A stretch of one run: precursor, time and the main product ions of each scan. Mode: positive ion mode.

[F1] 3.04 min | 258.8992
59.0610|132,75.0415|55,118.0219|46,122.9247|999,126.1003|54
138.0698|41,161.0230|102,179.0355|43,184.0553|43,208.8778|45
219.2388|47,228.2038|48,239.2496|46

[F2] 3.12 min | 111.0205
55.0550|37,56.0502|39,56.9654|48,63.9527|38,68.0698|41
78.9998|48,79.0185|57,88.0048|999,97.0099|131

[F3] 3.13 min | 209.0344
59.0610|47,72.0450|132,120.0477|75,121.1051|69,121.9665|40
135.9818|65,153.9925|999,173.0742|141,185.9277|45,185.9691|62
191.0845|86,192.0686|310,203.9379|69,209.0343|491

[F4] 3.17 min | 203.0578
65.9940|93,70.0656|172,84.9602|176,91.9962|82,113.1140|83
117.9801|127,133.9745|133,153.8875|97,161.9697|100,184.9695|999

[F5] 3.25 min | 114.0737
55.0186|20,69.0705|50,72.9378|999,73.0475|601,74.0365|27
75.9260|22,79.0549|36,90.9483|317,91.0580|703,96.0811|44
108.9589|23

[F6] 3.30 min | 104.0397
56.9655|64,58.0659|107,60.0815|43,67.0217|443,73.0216|321
75.0105|32,76.0269|999,80.0294|41,81.0149|33,82.0269|350
84.0156|41,85.0321|124,91.0319|65,95.0345|64

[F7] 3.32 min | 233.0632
107.9508|13,115.9556|29,133.9661|47,145.9662|67,151.9767|44
160.9532|35,161.9613|23,163.9767|36,176.9806|32,191.9716|104
196.9857|17,209.9824|32,214.9962|153,233.0632|999

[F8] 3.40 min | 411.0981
143.0190|92,155.0188|101,173.0297|43,185.0296|118,197.0292|43
227.0398|77,231.0347|47,245.0506|999,249.0454|77,263.0609|81
275.0608|130,305.0717|72,335.0815|58,365.0932|92

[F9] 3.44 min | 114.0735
69.0705|38,72.9378|999,73.0474|729,79.0548|49,90.9482|300
91.0579|858,96.0814|57,108.9588|31

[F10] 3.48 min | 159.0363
55.9351|560,72.9378|119,88.9690|134,90.9482|137,104.0128|132
107.9508|113,113.0180|115,114.9717|131,127.0154|229,128.9510|999
135.9454|559,136.0206|115,146.9613|421,153.9560|244

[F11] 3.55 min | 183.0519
60.0450|44,97.9692|25,105.0338|26,113.9641|176,124.0152|33
141.0417|78,141.9592|62,142.0255|905,159.9692|41,163.0459|43
165.0412|28,179.0609|29,181.0565|533,183.0521|999

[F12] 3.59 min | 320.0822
54.0783|41,57.9878|41,169.0347|112,187.0452|77,208.0328|47
215.0402|267,250.0730|48,250.8774|61,261.0454|999,279.0561|112
291.9596|45

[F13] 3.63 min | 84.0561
50.0077|50,56.0501|77,84.0562|999

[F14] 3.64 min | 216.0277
60.0451|88,97.9918|100,115.9644|54,132.9907|305,133.9747|292
151.9862|58,156.9907|170,164.9921|89,174.9769|176,175.0012|999
188.0085|91,193.0117|595,198.0008|262,206.0189|176

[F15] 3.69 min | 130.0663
57.8997|23,60.0451|265,71.0299|29,80.0350|577,89.0402|393
97.0080|83,99.0406|30,100.0250|30,101.0495|32,117.0511|79
118.0351|110,120.0236|31,120.0328|36,130.0653|999

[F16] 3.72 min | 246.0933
100.0247|23,116.0017|21,118.0351|37,128.0195|428,141.0505|25
146.0299|999,159.0616|98,164.0404|141,174.9024|23,176.9717|76
177.0721|23,187.0564|715,204.9666|49,205.0667|57

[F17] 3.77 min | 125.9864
63.9410|45,84.0560|77,84.9603|999,102.9706|120

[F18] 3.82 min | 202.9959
84.9602|999,86.0970|24,97.9918|100,102.9706|80,116.0022|66
133.9747|165,134.0126|22,143.9969|831,151.9854|19,161.9696|15
162.0074|808,179.9800|33,180.0180|54,184.9696|16

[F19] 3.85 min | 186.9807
100.0248|69,105.9351|16,116.9521|15,118.0352|116,119.9754|39
128.0194|301,128.9509|21,136.0456|42,141.0510|25,146.0299|999
159.0615|83,163.9403|38,164.0404|149,177.0722|29

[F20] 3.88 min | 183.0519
56.9429|42,72.9377|111,90.9482|43,97.9692|188,105.0340|10
113.9640|999,118.9430|16,130.9666|11,131.9744|226,141.9587|372
142.0255|78,159.9692|269,181.0565|54,183.0522|89

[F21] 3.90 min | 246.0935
51.9619|41,60.0450|63,128.0195|367,128.9508|142,132.9820|82
135.9701|63,146.0298|999,159.0612|75,164.0402|112,176.9717|474
181.9758|65,187.0565|885,194.9825|113,204.9666|208

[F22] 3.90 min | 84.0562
56.0501|121,62.9577|36,63.9577|36,72.0285|64,84.0562|999

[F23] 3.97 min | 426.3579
54.9166|59,61.9590|57,149.0450|623,167.0555|999

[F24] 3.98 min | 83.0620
56.0502|999,70.1841|590,72.0287|694,77.6974|494

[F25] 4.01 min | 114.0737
69.0706|33,70.9181|32,72.9378|336,73.0474|815,79.0548|43
90.9484|163,91.0579|999,96.0814|33

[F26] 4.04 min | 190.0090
68.9977|151,84.9603|270,107.9065|276,113.9639|157,122.0194|288
125.9168|94,143.9968|89,148.9326|215,148.9771|143,166.9431|767
166.9933|999,167.0555|82,171.9986|131,190.0091|621

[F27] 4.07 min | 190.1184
68.9978|185,84.9604|211,104.0093|80,107.9064|317,113.9641|150
122.0193|225,144.0374|136,148.9326|242,148.9769|110,166.9432|615
166.9934|999,167.0556|117,171.9982|120,185.0040|76

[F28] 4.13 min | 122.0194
94.9409|73,122.0194|999

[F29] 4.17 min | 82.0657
53.0029|999,53.9981|165,54.0106|54,62.0245|75,67.9900|104
69.9273|53,71.0297|118,80.0581|58,82.0657|187

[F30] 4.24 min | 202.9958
84.9603|999,97.9917|98,101.9503|48,102.9706|95,113.9639|29
116.0021|79,133.9748|360,135.9902|24,143.9969|764,151.9851|30
161.9691|36,162.0074|751,179.9800|65,180.0181|61

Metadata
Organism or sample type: Spodoptera frugiperda fed on Gossypium (cotton)
Mass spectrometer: Q Exactive
Preparation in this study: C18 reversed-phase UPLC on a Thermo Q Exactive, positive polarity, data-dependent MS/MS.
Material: larval faeces
Method: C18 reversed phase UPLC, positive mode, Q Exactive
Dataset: Massive Cotton pos gutcontent faeces
